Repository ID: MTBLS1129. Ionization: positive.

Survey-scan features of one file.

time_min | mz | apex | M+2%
3.83 | 844.251 | 6.6e3 | -
3.83 | 844.051 | 4.6e3 | -
3.83 | 676.799 | 4.5e3 | -
3.83 | 655.080 | 1.3e4 | -
3.83 | 656.729 | 6.5e3 | -
3.83 | 495.819 | 4.8e3 | -
3.83 | 496.070 | 4.4e3 | -
3.83 | 315.179 | 4.3e3 | -
3.84 | 973.598 | 5.6e3 | -
3.84 | 671.408 | 5.6e3 | -
3.84 | 995.616 | 5.4e3 | -
3.84 | 506.825 | 5.2e3 | -
3.84 | 507.077 | 5.2e3 | -
3.84 | 508.316 | 4.3e3 | -
3.84 | 508.064 | 4.0e3 | -
3.85 | 669.756 | 1.2e4 | -
3.86 | 684.432 | 1.1e4 | -
3.86 | 518.082 | 7.5e3 | -
3.86 | 517.833 | 6.7e3 | -
3.86 | 519.322 | 5.5e3 | -
3.86 | 686.083 | 5.2e3 | -
3.86 | 519.069 | 4.6e3 | -
3.86 | 716.456 | 4.8e4 | 7
3.86 | 734.960 | 9.9e3 | -
3.86 | 239.966 | 8.8e3 | -
3.86 | 231.910 | 5.0e3 | -
3.86 | 756.733 | 4.6e3 | -
3.86 | 866.864 | 4.1e3 | -
3.87 | 558.364 | 4.2e4 | 5
3.87 | 522.343 | 1.9e4 | -
3.87 | 772.424 | 1.3e4 | -
3.87 | 699.106 | 1.1e4 | -
3.87 | 698.449 | 8.4e3 | -
3.87 | 529.089 | 8.4e3 | -
3.87 | 528.839 | 7.7e3 | -
3.87 | 530.329 | 6.1e3 | -
3.87 | 530.079 | 5.7e3 | -
3.87 | 700.757 | 4.9e3 | -
3.87 | 576.619 | 4.8e3 | -
3.87 | 740.478 | 4.7e3 | -
3.87 | 540.351 | 1.5e4 | -
3.87 | 156.041 | 4.5e3 | -
3.88 | 539.847 | 9.0e3 | -
3.88 | 541.337 | 7.1e3 | -
3.88 | 541.085 | 6.7e3 | -
3.88 | 715.432 | 4.7e3 | -
3.88 | 540.097 | 1.0e4 | -
3.88 | 713.781 | 1.0e4 | -
3.88 | 748.446 | 8.6e3 | -
3.88 | 239.969 | 8.4e3 | -
3.89 | 551.103 | 1.1e4 | -
3.89 | 550.852 | 1.0e4 | -
3.89 | 728.457 | 8.8e3 | -
3.89 | 552.092 | 8.3e3 | -
3.89 | 552.344 | 6.9e3 | -
3.89 | 257.979 | 4.8e3 | -
3.89 | 730.109 | 4.3e3 | -
3.90 | 563.098 | 8.7e3 | -
3.90 | 562.610 | 4.0e3 | -
3.90 | 562.110 | 1.5e4 | -
3.90 | 561.858 | 1.2e4 | -
3.90 | 743.132 | 1.0e4 | -
3.90 | 563.346 | 8.7e3 | -
3.90 | 745.120 | 5.0e3 | -
3.90 | 557.853 | 4.1e3 | -
3.91 | 573.116 | 1.5e4 | -
3.91 | 572.863 | 1.4e4 | -
3.91 | 574.354 | 9.8e3 | -
3.91 | 574.105 | 8.9e3 | -
3.91 | 757.806 | 8.9e3 | -
3.91 | 573.617 | 4.6e3 | -
3.91 | 568.861 | 4.3e3 | -
3.91 | 759.458 | 4.2e3 | -
3.92 | 401.152 | 1.9e4 | -
3.92 | 782.566 | 7.2e3 | -
3.93 | 584.123 | 1.7e4 | -
3.93 | 583.872 | 1.5e4 | -
3.93 | 585.361 | 1.2e4 | -
3.93 | 585.112 | 1.0e4 | -
3.93 | 772.482 | 9.6e3 | -
3.93 | 584.625 | 5.1e3 | -
3.93 | 579.867 | 4.9e3 | -
3.93 | 774.139 | 4.3e3 | -
3.93 | 579.613 | 4.2e3 | -
3.93 | 788.816 | 5.7e3 | -
3.94 | 595.128 | 2.1e4 | -
3.94 | 594.879 | 1.7e4 | -
3.94 | 596.367 | 1.2e4 | -
3.94 | 596.117 | 1.1e4 | -
3.94 | 787.157 | 9.5e3 | -
3.94 | 595.632 | 6.2e3 | -
3.94 | 590.871 | 5.6e3 | -
3.94 | 590.621 | 4.0e3 | -
3.94 | 760.584 | 8.9e3 | -
3.94 | 803.483 | 5.2e3 | -
3.94 | 597.613 | 4.7e3 | -
3.95 | 606.135 | 2.4e4 | -
3.95 | 605.884 | 2.1e4 | -
3.95 | 607.372 | 1.5e4 | -
3.95 | 607.123 | 1.4e4 | -
3.95 | 801.833 | 9.5e3 | -
3.95 | 606.635 | 8.6e3 | -
3.95 | 601.877 | 5.8e3 | -
3.95 | 607.877 | 4.5e3 | -
3.95 | 602.127 | 4.0e3 | -
3.95 | 617.645 | 9.9e3 | -
3.95 | 612.886 | 6.7e3 | -
3.95 | 818.167 | 5.7e3 | -
3.95 | 618.883 | 5.3e3 | -
3.95 | 498.310 | 3.8e3 | -
3.96 | 617.142 | 3.0e4 | -
3.96 | 616.890 | 2.4e4 | -
3.96 | 618.381 | 1.6e4 | -
3.96 | 618.129 | 1.4e4 | -
3.96 | 816.508 | 1.2e4 | -
3.96 | 612.635 | 4.8e3 | -
3.96 | 608.623 | 4.8e3 | -
3.96 | 628.150 | 3.5e4 | -
3.96 | 629.387 | 2.0e4 | -
3.96 | 628.651 | 1.2e4 | -
3.96 | 623.891 | 8.6e3 | -
3.96 | 619.627 | 6.0e3 | -
3.96 | 507.116 | 5.3e3 | -
3.96 | 506.125 | 5.1e3 | -
3.97 | 627.899 | 2.5e4 | -
3.97 | 629.135 | 1.6e4 | -
3.97 | 831.184 | 1.4e4 | -
3.97 | 629.891 | 7.3e3 | -
3.97 | 832.836 | 6.9e3 | -
3.97 | 782.567 | 6.4e3 | -
3.97 | 623.639 | 5.8e3 | -
3.97 | 506.916 | 5.2e3 | -
3.97 | 507.316 | 4.4e3 | -
3.97 | 639.157 | 4.3e4 | -
3.97 | 638.904 | 3.1e4 | -
3.97 | 640.394 | 2.3e4 | -
3.97 | 640.142 | 1.9e4 | -
3.97 | 845.859 | 1.5e4 | -
3.97 | 639.659 | 1.4e4 | -
3.97 | 841.281 | 1.1e4 | -
3.97 | 515.921 | 9.4e3 | -
3.97 | 634.897 | 9.2e3 | -
3.97 | 847.510 | 8.5e3 | -
3.97 | 514.932 | 8.3e3 | -
3.97 | 640.896 | 8.2e3 | -
3.97 | 514.729 | 7.4e3 | -
3.97 | 630.633 | 7.3e3 | -
3.97 | 515.132 | 6.7e3 | -
3.97 | 891.012 | 6.3e3 | -
3.97 | 630.885 | 5.1e3 | -
3.98 | 846.522 | 1.4e4 | -
3.98 | 641.641 | 9.0e3 | -
3.98 | 515.723 | 8.6e3 | -
3.98 | 634.647 | 6.5e3 | -
3.98 | 641.892 | 6.1e3 | -
3.98 | 524.138 | 5.9e3 | -
3.98 | 511.526 | 5.5e3 | -
3.98 | 516.917 | 5.5e3 | -
3.98 | 784.589 | 4.1e3 | -
3.98 | 512.516 | 3.9e3 | -
3.98 | 650.162 | 5.5e4 | -
3.98 | 649.911 | 4.1e4 | -
3.98 | 651.401 | 3.0e4 | -
3.98 | 651.152 | 2.3e4 | -
3.98 | 650.662 | 2.0e4 | -
3.98 | 860.535 | 2.0e4 | -
3.98 | 523.737 | 1.6e4 | -
3.98 | 523.535 | 1.3e4 | -
3.98 | 524.526 | 1.3e4 | -
3.98 | 645.905 | 1.2e4 | -
3.98 | 523.937 | 1.1e4 | -
3.98 | 524.929 | 1.0e4 | -
3.98 | 862.189 | 1.0e4 | -
3.98 | 651.902 | 1.0e4 | -
3.98 | 520.331 | 8.2e3 | -
3.98 | 646.158 | 7.7e3 | -
3.98 | 525.720 | 7.1e3 | -
3.98 | 525.520 | 6.5e3 | -
3.98 | 521.322 | 6.1e3 | -
3.98 | 520.531 | 5.8e3 | -
3.98 | 520.131 | 5.5e3 | -
3.98 | 521.121 | 4.6e3 | -
3.98 | 521.522 | 4.0e3 | -
3.99 | 875.213 | 2.3e4 | -
3.99 | 533.534 | 2.3e4 | -
3.99 | 532.742 | 1.7e4 | -
3.99 | 524.726 | 1.4e4 | -
3.99 | 652.648 | 1.1e4 | -
3.99 | 529.337 | 8.7e3 | -
3.99 | 532.943 | 7.9e3 | -
3.99 | 533.932 | 6.7e3 | -
3.99 | 525.128 | 4.8e3 | -
3.99 | 657.900 | 4.0e3 | -
3.99 | 660.919 | 4.4e4 | -
3.99 | 662.406 | 3.8e4 | -
3.99 | 662.157 | 2.7e4 | -
3.99 | 532.543 | 2.5e4 | -
3.99 | 661.669 | 2.4e4 | -
3.99 | 532.341 | 1.8e4 | -
3.99 | 533.332 | 1.7e4 | -
